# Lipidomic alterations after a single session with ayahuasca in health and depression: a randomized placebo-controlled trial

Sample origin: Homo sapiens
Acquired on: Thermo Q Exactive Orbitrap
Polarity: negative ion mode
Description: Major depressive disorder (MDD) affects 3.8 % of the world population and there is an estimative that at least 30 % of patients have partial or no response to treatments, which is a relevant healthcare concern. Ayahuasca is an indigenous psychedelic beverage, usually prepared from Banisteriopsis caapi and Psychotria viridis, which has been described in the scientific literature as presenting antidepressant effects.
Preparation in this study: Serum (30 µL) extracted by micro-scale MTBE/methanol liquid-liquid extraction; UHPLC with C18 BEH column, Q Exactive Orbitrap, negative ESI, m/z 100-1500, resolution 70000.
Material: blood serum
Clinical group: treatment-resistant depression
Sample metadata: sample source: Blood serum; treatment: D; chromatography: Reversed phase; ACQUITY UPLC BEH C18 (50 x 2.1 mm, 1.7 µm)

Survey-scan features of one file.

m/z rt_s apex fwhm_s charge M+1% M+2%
257.0520 644 2.3e5 12 - - -
674.9248 644 2.3e5 13 - - -
552.3650 644 2.2e5 3 - - -
227.1655 644 1.6e5 10 - - -
705.6764 645 3.7e5 6 - - -
464.0160 645 3.6e5 64 - - -
572.8765 645 3.5e5 36 - - -
485.3076 645 3.4e5 24 - - -
416.9418 645 3.6e5 19 - - -
345.2283 645 2.7e5 6 - - -
440.9495 645 2.5e5 16 - - -
252.9789 645 2.5e5 18 - - -
135.0452 645 1.9e5 10 - - -
873.3029 646 3.7e5 21 - - -
397.9314 646 3.1e5 8 - - -
874.3044 647 4.2e5 15 1 87 -
749.7026 647 3.7e5 9 - - -
456.9351 647 2.5e5 6 - - -
280.9791 647 2.3e5 6 - - -
531.2832 647 3.9e5 98 - - -
287.0448 647 3.3e5 22 - - -
285.2707 647 2.2e5 8 - - -
228.0454 648 2.9e5 41 - - -
437.0260 648 2.1e5 8 - - -
243.1600 648 2.0e5 7 - - -
217.0880 649 2.6e5 100 - - -
174.9924 649 2.5e5 6 - - -
275.9715 649 2.5e5 9 - - -
729.5888 650 2.8e5 3 - - -
437.2765 650 2.2e5 11 - - -
459.3280 650 2.1e5 4 - - -
287.1140 650 1.8e5 5 - - -
418.9678 651 4.1e5 52 - - -
297.0081 651 3.2e5 67 - - -
301.0108 651 2.8e5 28 - - -
202.9969 651 2.4e5 6 - - -
494.5027 652 3.3e5 11 - - -
411.3482 652 3.1e5 6 - - -
323.2206 652 2.6e5 10 - - -
305.1608 652 2.5e5 17 - - -
151.0400 652 2.4e5 5 - - -
334.9929 652 2.9e5 44 - - -
500.9164 652 2.5e5 18 - - -
475.2548 652 2.4e5 4 - - -
445.2571 652 2.2e5 8 - - -
285.1347 652 1.6e5 4 - - -
689.5582 653 3.0e5 16 - - -
139.0765 653 2.5e5 5 - - -
198.9757 653 2.5e5 13 - - -
416.9421 653 2.3e5 15 - - -
216.9170 653 2.3e5 14 - - -
172.1425 653 2.0e5 6 - - -
433.2086 653 2.0e5 6 - - -
655.5077 654 3.5e5 4 - - -
605.4624 654 3.2e5 6 - - -
301.1293 654 2.4e5 8 - - -
378.9851 654 2.1e5 4 - - -
299.1865 654 2.1e5 5 - - -
760.4052 654 1.6e5 6 - - -
389.2184 654 3.2e5 6 - - -
140.9724 654 2.2e5 21 - - -
125.0432 655 2.4e5 18 - - -
473.2791 655 2.4e5 7 - - -
704.6203 655 2.2e5 4 - - -
341.2335 655 2.2e5 4 - - -
226.1452 655 2.0e5 4 - - -
529.4630 656 4.4e5 4 - - -
280.9793 656 3.0e5 7 - - -
661.5263 656 2.9e5 16 - - -
183.0331 656 2.0e5 4 - - -
647.6350 656 1.9e5 6 - - -
803.7516 656 1.7e5 5 - - -
104.3034 656 1.6e5 6 - - -
323.2207 657 3.4e5 15 - - -
764.5242 657 2.9e5 8 - - -
459.3273 657 2.7e5 10 - - -
345.2284 657 2.7e5 11 - - -
791.7496 657 2.4e5 7 - - -
252.9788 657 2.3e5 7 - - -
445.2437 657 2.3e5 8 - - -
303.1814 657 2.5e5 4 - - -
202.9971 657 2.4e5 7 - - -
456.9348 657 2.3e5 11 - - -
747.7237 658 2.8e5 11 - - -
264.1606 658 2.4e5 14 - - -
686.5692 659 3.7e5 43 - - -
759.4036 659 2.9e5 19 - - -
475.2549 659 2.7e5 3 - - -
213.0157 659 2.6e5 4 - - -
395.3895 659 2.4e5 7 - - -
285.2712 659 2.3e5 6 - - -
424.4245 659 3.5e5 9 - - -
338.2399 659 2.6e5 12 - - -
651.2464 659 2.4e5 9 - - -
787.7548 659 2.2e5 6 - - -
313.2388 659 2.1e5 9 - - -
925.8106 660 2.4e5 7 - - -
689.6819 660 2.2e5 9 - - -
682.5916 661 4.3e5 5 - - -
362.9820 661 3.4e5 88 - - -
746.5140 661 3.3e5 8 1 54 -
709.6102 661 3.3e5 3 - - -
621.0011 661 3.1e5 15 - - -
549.3652 661 3.0e5 16 - - -
405.2130 661 2.5e5 10 - - -
127.0765 661 1.7e5 9 - - -
932.5161 661 1.7e5 6 - - -
224.0234 662 3.1e5 46 - - -
440.9495 662 3.1e5 14 - - -
469.0294 662 3.0e5 89 - - -
853.5343 662 2.4e5 15 - - -
309.1739 662 2.4e5 9 - - -
173.1183 662 2.4e5 8 - - -
255.1239 662 2.3e5 9 - - -
789.7701 662 3.6e5 9 - - -
285.2075 662 2.6e5 13 - - -
603.2517 663 2.7e5 20 - - -
257.0521 663 2.5e5 12 - - -
156.0012 663 2.3e5 6 - - -
833.7958 663 1.8e5 4 - - -
216.9945 664 4.4e5 6 - - -
694.6367 664 3.2e5 3 - - -
889.5125 664 2.7e5 12 - - -
839.5747 664 4.1e5 19 - - -
172.1425 664 2.3e5 9 - - -
475.1749 664 2.0e5 6 - - -
125.0971 664 2.0e5 9 - - -
188.0354 665 2.5e5 14 - - -
275.0264 665 2.1e5 6 - - -
248.0801 666 3.3e5 7 - - -
287.1139 666 2.5e5 8 - - -
854.5355 666 1.8e5 6 - - -
1003.5530 667 4.1e5 14 1 99 -
708.6514 667 4.0e5 4 - - -
309.2051 667 2.6e5 4 - - -
937.5957 668 3.7e5 12 - - -
1007.5840 669 2.9e5 12 - - -
327.1450 669 2.6e5 21 - - -
215.1652 669 2.5e5 5 - - -
615.2689 669 3.0e5 4 - - -
433.2444 669 2.7e5 7 - - -
285.0263 669 2.4e5 11 - - -
224.0234 669 2.3e5 21 - - -
1043.5316 669 2.2e5 5 - - -
285.1346 669 2.1e5 6 - - -
285.2712 670 2.7e5 9 - - -
875.5712 671 2.9e5 14 1 82 -
807.6223 671 2.4e5 9 - - -
882.6239 671 2.4e5 11 - - -
303.1815 671 2.2e5 3 - - -
321.1555 671 1.9e5 5 - - -
760.7639 672 4.3e5 9 - - -
926.5788 672 3.9e5 14 - - -
962.5549 672 3.6e5 15 - - -
465.2735 672 2.9e5 4 - - -
831.8168 672 2.9e5 9 - - -
194.9887 672 2.4e5 9 - - -
389.2186 672 3.2e5 14 - - -
919.5689 672 3.0e5 10 - - -
898.6106 672 2.4e5 9 - - -
416.9762 672 2.2e5 16 - - -
925.5774 673 4.1e5 14 - - -
479.4836 673 3.7e5 20 - - -
1006.5825 673 2.8e5 10 - - -
503.2865 673 2.3e5 11 - - -
1005.6100 673 2.3e5 8 - - -
306.0267 674 3.3e5 74 - - -
801.5527 674 2.6e5 13 - - -
287.1501 674 2.4e5 10 - - -
399.2032 674 2.4e5 9 - - -
409.4053 674 2.2e5 9 - - -
276.9433 675 1.8e5 6 - - -
881.6218 675 3.4e5 14 - - -
1112.5709 675 2.7e5 7 - - -
1114.5696 675 2.4e5 6 - - -
457.2456 675 1.9e5 5 - - -
369.1280 675 1.7e5 5 - - -
977.9224 676 2.5e5 18 - - -
1075.5920 676 2.4e5 12 - - -
391.1979 676 1.9e5 6 - - -
477.3252 677 3.7e5 15 - - -
928.6409 677 3.3e5 8 - - -
963.5509 677 2.8e5 14 - - -
125.0432 677 2.7e5 93 - - -
1076.5945 677 2.6e5 12 - - -
899.6153 677 2.2e5 9 - - -
377.2184 677 2.2e5 13 - - -
102.8508 677 1.8e5 6 - - -
799.5539 677 4.1e5 17 - - -
961.5529 677 4.1e5 17 - - -
747.5827 677 4.0e5 15 1 59 -
1111.5696 677 3.1e5 7 - - -
351.2521 677 2.6e5 19 - - -
287.0449 677 2.5e5 48 - - -
447.2717 678 3.8e5 14 - - -
842.5918 678 3.7e5 16 - - -
158.1267 678 3.5e5 161 - - -
280.9789 678 3.2e5 81 - - -
211.1340 678 2.6e5 27 - - -
1113.5690 678 2.6e5 7 - - -
871.5922 679 3.1e5 9 - - -
931.6072 679 3.0e5 14 - - -
198.9756 679 2.5e5 7 - - -
749.5314 679 2.4e5 11 - - -
531.3176 679 2.1e5 4 - - -
285.0263 679 1.8e5 4 - - -
383.2804 680 3.4e5 96 - - -
843.8549 680 3.4e5 9 - - -
125.9947 680 2.5e5 11 - - -
489.1907 680 2.5e5 15 - - -
139.0765 680 2.2e5 10 - - -
141.0125 680 2.0e5 4 - - -
849.6315 680 4.0e5 21 1 78 -
358.9620 680 3.5e5 69 - - -
873.5874 680 3.4e5 9 - - -
401.1820 680 2.7e5 4 - - -
669.2963 680 2.4e5 8 - - -
203.9999 680 2.3e5 9 - - -
234.1581 680 2.3e5 7 - - -
133.9917 680 2.3e5 5 - - -
365.2363 680 1.9e5 9 - - -
327.2182 680 1.9e5 8 - - -
385.2236 680 1.8e5 12 - - -
748.5293 681 4.4e5 12 - - -
651.2464 681 2.6e5 5 - - -
144.1110 681 2.5e5 9 - - -
257.1760 682 2.0e5 8 - - -
264.1607 682 2.1e5 17 - - -
422.3022 683 3.2e5 70 - - -
521.5304 683 3.1e5 14 - - -
141.0112 684 3.4e5 17 - - -
377.9668 684 2.5e5 40 - - -
483.1735 684 1.9e5 7 - - -
216.9182 684 1.8e5 9 - - -
337.2054 684 1.7e5 3 - - -
621.0015 685 3.1e5 43 - - -
807.6211 685 3.0e5 8 - - -
700.6180 685 2.6e5 19 - - -
418.2158 685 2.1e5 7 - - -
399.2034 685 2.9e5 5 - - -
885.9006 685 2.7e5 9 - - -
661.5481 685 2.3e5 13 - - -
355.0106 685 2.0e5 17 - - -
182.9886 685 2.0e5 6 - - -
311.1500 685 2.0e5 6 - - -
385.1875 686 2.3e5 10 - - -
253.1076 686 1.9e5 8 - - -
448.9967 686 1.9e5 6 - - -
101.0608 687 2.6e5 118 - - -
145.0869 687 2.4e5 8 - - -
180.0667 687 2.1e5 4 - - -
211.0978 687 2.0e5 7 - - -
441.0182 687 2.0e5 9 - - -
699.6153 687 4.4e5 20 - - -
475.1748 687 2.4e5 41 - - -
194.9887 687 2.1e5 8 - - -
848.6546 687 2.1e5 14 - - -
341.1605 687 2.0e5 8 - - -
202.9969 688 2.9e5 23 - - -
489.1911 688 2.7e5 33 - - -
355.1761 688 2.0e5 12 - - -
203.9826 688 1.9e5 8 - - -
214.1896 688 1.8e5 8 - - -
187.0099 689 2.4e5 36 - - -
365.2364 689 2.2e5 8 - - -
531.3172 689 2.1e5 8 - - -
321.1116 689 1.8e5 6 - - -
519.1490 690 2.9e5 26 - - -
170.9112 690 2.0e5 9 - - -
217.0134 690 3.5e5 5 - - -
491.2485 690 2.7e5 10 - - -
485.3088 690 2.5e5 23 - - -
591.3186 690 2.3e5 12 - - -
431.1921 690 2.1e5 9 - - -
432.9508 690 1.9e5 5 - - -
475.2914 690 1.8e5 7 - - -
717.7491 691 4.4e5 7 1 68 -
847.6519 691 3.4e5 20 - - -
150.0019 691 2.9e5 20 - - -
321.1556 691 2.6e5 9 - - -
927.9481 691 2.5e5 5 - - -
670.5740 691 2.1e5 19 - - -
144.1111 691 1.9e5 4 - - -
341.2063 691 1.5e5 6 - - -
469.1577 692 3.2e5 16 - - -
283.1186 692 2.6e5 9 - - -
387.2752 692 2.1e5 5 - - -
410.1629 692 2.1e5 7 - - -
168.0302 692 2.0e5 12 - - -
382.3410 692 1.8e5 4 - - -
233.1031 692 1.8e5 12 - - -
159.1026 693 2.2e5 14 - - -
197.1185 693 2.0e5 7 - - -
141.0112 693 3.1e5 17 - - -
409.3324 693 2.0e5 7 - - -
211.0589 693 1.8e5 7 - - -
411.2154 693 1.7e5 6 - - -
300.0808 694 2.7e5 12 - - -
563.5770 694 2.1e5 6 - - -
255.1604 694 2.0e5 9 - - -
315.2541 694 1.9e5 10 - - -
313.2750 694 1.9e5 13 - - -
387.2389 694 1.8e5 4 - - -
422.2057 694 1.8e5 15 - - -
355.1530 694 1.7e5 7 - - -
494.2245 694 1.7e5 4 - - -
385.1874 695 3.5e5 81 - - -
355.1761 695 1.9e5 6 - - -
224.0235 695 1.9e5 6 - - -
297.1708 695 1.7e5 6 - - -
759.7957 695 2.9e5 7 - - -
450.1979 695 2.3e5 11 - - -
255.0878 695 1.7e5 5 - - -
745.7801 696 3.3e5 8 - - -
457.2452 696 3.0e5 17 - - -
195.1027 696 2.2e5 7 - - -
523.2562 696 2.2e5 17 - - -
577.5925 696 2.1e5 9 - - -
483.1731 696 1.6e5 8 - - -
591.6089 696 1.5e5 8 - - -
141.0226 697 2.8e5 4 - - -
127.0401 697 2.6e5 33 - - -
353.1995 697 2.1e5 6 - - -
476.9840 697 1.9e5 5 - - -
431.2649 697 1.9e5 6 - - -
151.0765 697 1.7e5 12 - - -
173.0819 698 3.4e5 134 - - -
173.0042 698 3.3e5 19 - - -
418.2157 698 2.7e5 9 - - -
574.9648 698 2.1e5 6 - - -
465.9868 698 2.0e5 17 - - -
217.0139 698 3.5e5 8 - - -
327.2179 698 2.5e5 9 - - -
213.0770 698 2.3e5 12 - - -
517.2650 698 1.8e5 15 - - -
117.0559 698 1.5e5 4 - - -
198.9756 699 2.0e5 8 - - -
337.2055 699 1.8e5 8 - - -
411.3482 700 4.1e5 95 - - -
447.2706 700 2.2e5 16 - - -
441.0184 700 2.2e5 5 - - -
141.0533 700 1.7e5 7 - - -
387.2755 700 1.7e5 7 - - -
216.9945 701 3.0e5 7 - - -
495.4418 701 2.3e5 12 - - -
141.0125 701 2.2e5 9 - - -
477.3249 701 1.9e5 13 - - -
320.1098 701 1.8e5 6 - - -
515.2843 701 1.6e5 7 - - -
366.2708 701 4.2e5 80 - - -
419.2652 701 3.2e5 88 - - -
314.1686 701 2.5e5 13 - - -
369.1917 701 2.3e5 13 - - -
112.0768 701 2.2e5 7 - - -
669.2955 701 2.1e5 12 - - -
373.1505 701 2.1e5 7 - - -
203.9827 701 2.0e5 6 - - -
172.1061 702 2.3e5 5 - - -
459.2236 702 2.2e5 7 - - -
451.3794 702 2.0e5 3 - - -
397.1614 702 1.9e5 4 - - -
392.1565 702 1.9e5 9 - - -
381.1684 703 2.2e5 16 - - -
605.6241 703 1.8e5 11 - - -
199.0529 703 1.5e5 5 - - -
433.2443 703 3.3e5 73 - - -
790.5390 703 3.3e5 13 - - -
394.2707 703 2.5e5 18 - - -
409.4049 703 2.2e5 15 - - -
397.2237 703 2.0e5 4 - - -
335.1268 703 1.8e5 16 - - -
473.2784 704 3.5e5 48 - - -
379.1977 704 3.5e5 51 - - -
487.2908 704 3.2e5 64 - - -
153.0921 704 3.2e5 64 - - -
477.2705 704 3.1e5 50 - - -
359.2441 704 2.6e5 35 - - -
801.8433 704 2.5e5 4 - - -
170.9112 704 2.3e5 15 - - -
187.0613 704 2.3e5 12 - - -
301.0108 704 2.2e5 30 - - -
371.2803 704 2.1e5 16 - - -
341.2063 704 2.0e5 16 - - -
627.0185 704 1.9e5 12 - - -
432.9508 704 1.9e5 11 - - -
131.0713 704 1.9e5 5 - - -
341.2227 704 1.6e5 5 - - -
1164.8948 704 1.5e5 8 - - -
429.2494 705 3.4e5 105 - - -
509.3540 705 3.0e5 51 - - -
491.2486 705 2.4e5 10 - - -
515.3228 705 1.8e5 6 - - -
381.2625 706 4.4e5 90 - - -
347.2077 706 2.8e5 74 - - -
253.1436 706 2.8e5 81 - - -
214.1087 706 2.3e5 19 - - -
327.2179 706 2.3e5 5 - - -
206.1551 706 2.3e5 7 - - -
110.9758 706 2.2e5 12 - - -
303.1451 706 3.6e5 122 - - -
